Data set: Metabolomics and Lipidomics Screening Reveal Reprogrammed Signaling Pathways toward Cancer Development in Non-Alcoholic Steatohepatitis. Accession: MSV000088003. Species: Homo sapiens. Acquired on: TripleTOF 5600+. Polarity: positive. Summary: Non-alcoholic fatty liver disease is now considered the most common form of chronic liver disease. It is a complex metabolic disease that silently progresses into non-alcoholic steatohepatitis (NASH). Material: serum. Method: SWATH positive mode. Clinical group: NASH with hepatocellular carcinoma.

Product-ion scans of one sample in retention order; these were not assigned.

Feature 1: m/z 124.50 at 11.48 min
strong (>30%): 58.0655 118.0878
medium (5-30%): 58.0277 59.0489 59.0723 65.0403 73.0647 77.0397 91.0552 106.0668 114.0919 119.0868 121.0293 122.0962

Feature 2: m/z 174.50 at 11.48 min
strong (>30%): 67.0546 91.0555 93.0701 120.0819 130.0689 135.0418 135.0999 149.0215 153.1266 158.0968 160.0947 162.1113 163.0399 170.0939

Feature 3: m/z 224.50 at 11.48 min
strong (>30%): 91.0534 149.0224 159.0622 205.1584 209.1184 217.1025 220.1768
medium (5-30%): 69.0681 81.0684 119.0839 135.1148 163.1061 214.0882 219.1747

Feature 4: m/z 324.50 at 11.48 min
strong (>30%): 85.0269 229.0971 275.1027 302.2336 307.1291
medium (5-30%): 255.1204 299.1406 300.1403 301.1454 303.2353 312.2195 313.1544 315.1339 317.1126

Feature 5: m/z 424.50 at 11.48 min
strong (>30%): 405.2285 406.2335 409.2017 414.3004 415.1931 419.2096
medium (5-30%): 149.0254 400.2713 403.1744 407.2293 413.2002 413.2469 414.2138 421.1960

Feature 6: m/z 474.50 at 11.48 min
strong (>30%): 341.0144 429.0844 445.1172 459.2811 462.2661 463.2638 471.1270
medium (5-30%): 147.0626 221.0831 337.2527 342.0146 447.1182 459.1750 464.2760

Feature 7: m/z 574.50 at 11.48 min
strong (>30%): 554.2556 555.2560 556.2546
medium (5-30%): 379.2271 518.2344 536.2458 551.2670 553.2542 557.2471 559.4627 560.2660 563.2815 567.2368 569.2982

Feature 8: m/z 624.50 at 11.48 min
strong (>30%): 357.1824 605.3339 606.3372
medium (5-30%): 355.0674 358.1815 603.2906 607.3342 609.3442 610.1880 611.1873 612.1787 615.4473 617.4532 622.2534

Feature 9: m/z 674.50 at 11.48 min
strong (>30%): 667.3250
medium (5-30%): 215.1285 343.2128 429.0865 464.2853 651.3274 652.3689 653.3372 657.2422 657.3495 663.3049 668.3328 669.3314 672.3184

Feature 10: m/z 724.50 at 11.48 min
strong (>30%): 711.3492 712.3587
medium (5-30%): 592.2073 701.3798 703.2241 707.3220 709.2430 709.3391 710.3366 713.3561 715.1992 718.3368 720.2550 722.2927

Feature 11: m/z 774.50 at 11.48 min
strong (>30%): 751.3532 752.1229 755.3593 756.3452 758.2230 758.4257 760.2287 761.2397 762.3875 763.3036 765.4279 766.1615 769.4161 771.3545

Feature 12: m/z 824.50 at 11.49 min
strong (>30%): 343.2074
medium (5-30%): 187.1409 215.1388 328.2220 344.2078 427.2882 592.2025 703.4062 801.4404 802.4474 805.3492 806.4421 818.4695 819.4835

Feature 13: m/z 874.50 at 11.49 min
strong (>30%): 343.2123 850.8151 851.6328 854.4177 854.5939 855.2402 855.4252 856.4830 857.7520 857.9555 859.1563 859.4293 864.5272 869.3898

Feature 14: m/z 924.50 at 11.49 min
strong (>30%): 445.2247 901.5813 903.7596 904.3643 907.4031 908.0017 908.5358 912.2242 912.5142 913.4134 914.7728 915.3641 915.4586 921.4843

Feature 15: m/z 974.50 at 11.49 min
strong (>30%): 955.8544 956.3766 957.2296 957.4288 958.4371 960.5126 962.4556 963.7089 964.1110 965.4600 966.0709 969.5217 971.6017 972.3898

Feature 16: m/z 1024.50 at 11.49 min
strong (>30%): 343.2058
medium (5-30%): 328.2210 344.2118 427.2921 703.4030 704.3928 802.4605 803.4690 930.5048 1006.5038 1008.2371 1009.2730 1016.4514

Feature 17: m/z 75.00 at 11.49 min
strong (>30%): 59.0502
medium (5-30%): 52.0183 53.0025 53.0392 55.0547 60.0519 60.0819 61.0273 65.0399 69.0448 70.0687 73.0670
weak (<5%): 61.0373 72.0777

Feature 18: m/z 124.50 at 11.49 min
strong (>30%): 58.0655 118.0869
medium (5-30%): 59.0494 59.0734 65.0381 72.0813 73.0645 91.0551 93.0665 106.0633 114.0933 119.0904 121.0265 122.0959

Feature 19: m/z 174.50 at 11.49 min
strong (>30%): 67.0542 69.0692 79.0551 84.9607 91.0538 105.0694 107.0846 117.0548 128.0636 135.0415 135.1036 149.0241 163.1440 170.1016

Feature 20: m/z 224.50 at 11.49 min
strong (>30%): 149.0225 159.0599 205.1550 217.1017
medium (5-30%): 73.0638 112.8943 129.0709 133.0964 151.1111 161.1305 206.1601 209.1091 220.1792 221.1613

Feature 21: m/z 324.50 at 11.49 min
strong (>30%): 85.0267 229.0957 275.1008 301.1489 302.2317 307.1292
medium (5-30%): 201.1008 269.1286 276.1013 289.1203 299.1422 303.2455 312.2170 313.1454

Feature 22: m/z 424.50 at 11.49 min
strong (>30%): 207.0329 400.2684 403.1593 405.2206 406.2306 407.2350 408.2980 409.1844 414.2948 415.1689 419.2019
medium (5-30%): 409.2636 417.1995 421.2118

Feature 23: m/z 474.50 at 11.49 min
strong (>30%): 429.0869 462.2685 463.2664
medium (5-30%): 221.0859 299.1421 337.2536 341.0193 369.1262 445.1207 446.1271 459.1656 459.2869 464.2726 471.1317

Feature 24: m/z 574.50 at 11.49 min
strong (>30%): 554.2532 555.2587 556.2582
medium (5-30%): 379.2312 536.2445 553.3212 557.2578 559.2433 559.3221 561.2606 561.4852 564.2671 565.2663 572.2796

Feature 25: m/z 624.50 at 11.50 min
strong (>30%): 357.1788 605.3331 606.3383
medium (5-30%): 303.1699 355.0688 358.1842 601.2527 603.3361 607.3373 609.3278 610.1809 611.1855 612.1761 615.4370

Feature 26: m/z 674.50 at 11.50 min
strong (>30%): 665.2922 667.3332 668.3372
medium (5-30%): 215.1277 429.0892 592.2150 651.3428 653.3236 657.2406 658.2415 659.2384 669.3326 671.2169 671.3340

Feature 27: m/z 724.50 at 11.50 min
strong (>30%): 707.3328 711.3507 712.3540
medium (5-30%): 592.2085 593.1899 701.3606 706.4026 709.3207 713.3623 716.2070 716.3661 717.4126 719.2206 722.3420

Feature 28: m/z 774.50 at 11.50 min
strong (>30%): 740.4028 751.3492 755.3922 756.4008 757.3935 758.4106 759.2294 762.1981 763.3051 763.4691 767.3486 769.2979 769.4011 771.3942

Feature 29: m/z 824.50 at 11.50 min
strong (>30%): 343.2109 818.4658
medium (5-30%): 187.1464 215.1406 254.1614 328.2253 344.2114 427.2961 632.3038 703.3964 774.4310 801.4253 802.4604 819.4789

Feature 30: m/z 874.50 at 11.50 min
strong (>30%): 445.2264 851.2537 851.5098 851.7073 852.4501 853.4382 853.5236 855.0375 855.4158 858.4161 863.4106 863.7281 869.3958 871.4846

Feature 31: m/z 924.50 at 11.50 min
strong (>30%): 445.2311 902.3787 903.4150 906.3066 908.3346 909.1153 909.3973 911.3824 912.1332 913.3458 913.4601 914.5255 915.5029 916.6180

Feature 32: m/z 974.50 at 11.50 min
strong (>30%): 955.5943 958.0805 959.9890 961.0688 961.4105 963.5060 963.8669 965.5009 967.8657 969.4229 970.9220 971.4385 971.7838 972.6110

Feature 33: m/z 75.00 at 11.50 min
strong (>30%): 59.0501
medium (5-30%): 53.0033 60.0496 60.0828 61.0275 69.0445 70.0651 72.0838
weak (<5%): 50.0158 51.0243 53.0385 55.0532 58.0271 61.0411

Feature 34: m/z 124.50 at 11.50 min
strong (>30%): 58.0649 118.0851
medium (5-30%): 59.0487 59.0709 65.0375 72.0795 73.0640 77.0382 91.0530 93.0573 107.0818 108.0815 114.0896 121.0294

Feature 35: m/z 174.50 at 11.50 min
strong (>30%): 107.0498 117.0640 128.0611 133.0607 135.0413 135.0990 149.0203 151.1105 156.0745 162.1094 163.0357 170.1006 171.1467 172.0903

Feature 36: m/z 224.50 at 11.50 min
strong (>30%): 149.0236 159.0643 165.0564 177.1238 205.1580 220.1825
medium (5-30%): 67.0523 91.0540 119.0870 121.0994 129.0698 203.0598 209.1104 213.1281

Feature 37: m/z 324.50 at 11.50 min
strong (>30%): 85.0293 229.0981 243.1607 275.1051 302.2333 303.2405 307.1306
medium (5-30%): 201.1055 276.1095 289.1238 299.1389 312.2225 314.1480 315.1319

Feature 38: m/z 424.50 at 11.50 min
strong (>30%): 315.0751 403.2369 405.2220 407.2285 414.2986 415.1784 419.1993 421.1933
medium (5-30%): 341.0146 385.1423 398.2628 401.2162 406.2242 411.1933

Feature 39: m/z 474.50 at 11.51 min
strong (>30%): 341.0188 429.0844 445.1146 462.2632 463.2655
medium (5-30%): 299.1355 337.2520 431.0907 446.1089 452.2404 455.1525 464.2773 467.1796 471.1264

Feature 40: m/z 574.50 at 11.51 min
strong (>30%): 554.2551 555.2546 556.2574
medium (5-30%): 379.2218 520.2332 536.2434 557.2534 558.2650 559.4679 560.2747 561.2634 562.4958 567.2454 571.2687

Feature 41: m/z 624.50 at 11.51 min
strong (>30%): 357.1807 605.3335 606.3335
medium (5-30%): 299.1378 355.0695 601.2794 602.3682 603.3508 607.3265 609.3167 610.1827 611.1853 612.1842 613.1721

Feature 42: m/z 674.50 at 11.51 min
strong (>30%): 653.3000 667.3190
medium (5-30%): 343.2012 429.0841 592.2144 651.2871 657.2399 663.3127 664.2888 665.2734 668.3295 669.2333 669.3165 670.3165

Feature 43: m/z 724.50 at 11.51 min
strong (>30%): 707.3419 711.3496 712.3670
medium (5-30%): 215.1292 592.2139 701.3643 703.2112 703.3248 705.2944 707.4523 708.3668 713.3384 717.4249 721.2112

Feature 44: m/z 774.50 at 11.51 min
strong (>30%): 755.3754 756.3866 757.3901 759.3745
medium (5-30%): 751.1992 751.3591 752.3526 753.3356 756.8474 760.2234 764.3308 765.3674 767.2405 767.3626

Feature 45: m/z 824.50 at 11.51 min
strong (>30%): 343.2104
medium (5-30%): 187.1440 215.1405 328.2219 344.2133 427.2921 703.3987 704.3892 788.6206 802.4888 812.4027 817.4086 818.4702 819.4612

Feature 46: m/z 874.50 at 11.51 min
strong (>30%): 850.6542 852.5021 854.4169 855.4111 857.4905 860.1208 861.3651 862.4030 862.5104 863.4921 868.4518 870.4121 871.3732 871.4738

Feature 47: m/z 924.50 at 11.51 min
strong (>30%): 901.7684 904.7362 905.5412 906.2668 908.5150 911.8951 912.5751 914.5325 916.6185 918.4144 920.2148 921.2241 921.5007 922.5126

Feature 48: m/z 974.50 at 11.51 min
strong (>30%): 445.2345 952.3751 953.5486 957.2430 957.4515 959.0848 960.3118 961.3680 963.8705 964.3775 964.5892 965.5233 969.8005 971.3096

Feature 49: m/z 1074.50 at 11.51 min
strong (>30%): 343.2097 1054.0322 1054.5414 1057.5428 1057.7800 1058.0277 1058.2822 1058.5319 1058.7869 1059.0350 1059.2906 1067.7706 1068.0244 1068.5287

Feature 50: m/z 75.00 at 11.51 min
strong (>30%): 59.0499
medium (5-30%): 51.0231 53.0024 53.0387 60.0490 60.0805 61.0389 69.0446
weak (<5%): 55.0550 68.0531 68.9953 73.0642

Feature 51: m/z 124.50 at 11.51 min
strong (>30%): 58.0638 59.0471 73.0659 118.0835
medium (5-30%): 59.0721 65.0376 67.0524 72.0815 77.0370 79.0538 91.0508 108.0797 114.0856 121.0272

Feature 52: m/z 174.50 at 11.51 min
strong (>30%): 91.0542 93.0712 105.0713 114.8989 131.0919 133.0673 135.0405 149.0252 149.1165 153.1344 162.1120 163.0389 170.0980 171.1481

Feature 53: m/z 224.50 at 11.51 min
strong (>30%): 149.0228 205.1565 217.1019 220.1809
medium (5-30%): 69.0683 129.0665 159.0627 173.0873 177.0573 177.1223 181.1573 191.1167 203.1405 219.1767

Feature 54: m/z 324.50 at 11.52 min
strong (>30%): 85.0266 229.0952 255.1106 275.1003 302.2305 307.1241
medium (5-30%): 112.8935 201.0987 273.1293 289.1165 309.1235 312.2152 313.1566 315.1313

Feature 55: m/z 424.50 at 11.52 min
strong (>30%): 221.0844 315.0798 400.2674 405.2198 406.2275 407.2178 408.2365 409.2036 412.3030 414.3025 415.1655 415.2889 419.2051
medium (5-30%): 185.1204

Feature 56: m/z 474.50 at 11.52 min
strong (>30%): 341.0185 429.0887 445.1156 462.2708 463.2733
medium (5-30%): 147.0671 221.0812 337.2546 342.0210 430.0964 446.1278 447.1258 461.1948 464.2821

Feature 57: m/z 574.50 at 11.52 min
strong (>30%): 554.2542 555.2556 556.2627
medium (5-30%): 379.2226 518.2281 536.2371 557.2535 558.2635 559.2719 559.4730 561.2742 562.2725 563.2752 569.2896

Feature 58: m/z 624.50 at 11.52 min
strong (>30%): 357.1803 605.3347 606.3345 610.1769
medium (5-30%): 299.1381 355.0685 358.1856 373.2754 602.3593 603.2933 607.3311 609.3159 611.1817 612.1806

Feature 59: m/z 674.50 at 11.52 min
strong (>30%): 592.2065 657.2339 663.3115 667.3206 668.3341
medium (5-30%): 215.1315 464.2789 651.3250 653.3194 654.3355 655.3839 661.2791 669.3862 671.1998

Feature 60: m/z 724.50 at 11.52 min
strong (>30%): 215.1273 707.3578 711.3551 712.3538 713.3566
medium (5-30%): 699.4009 705.2936 717.2125 717.4181 719.2275 719.3670 720.4255 721.2267 722.3188
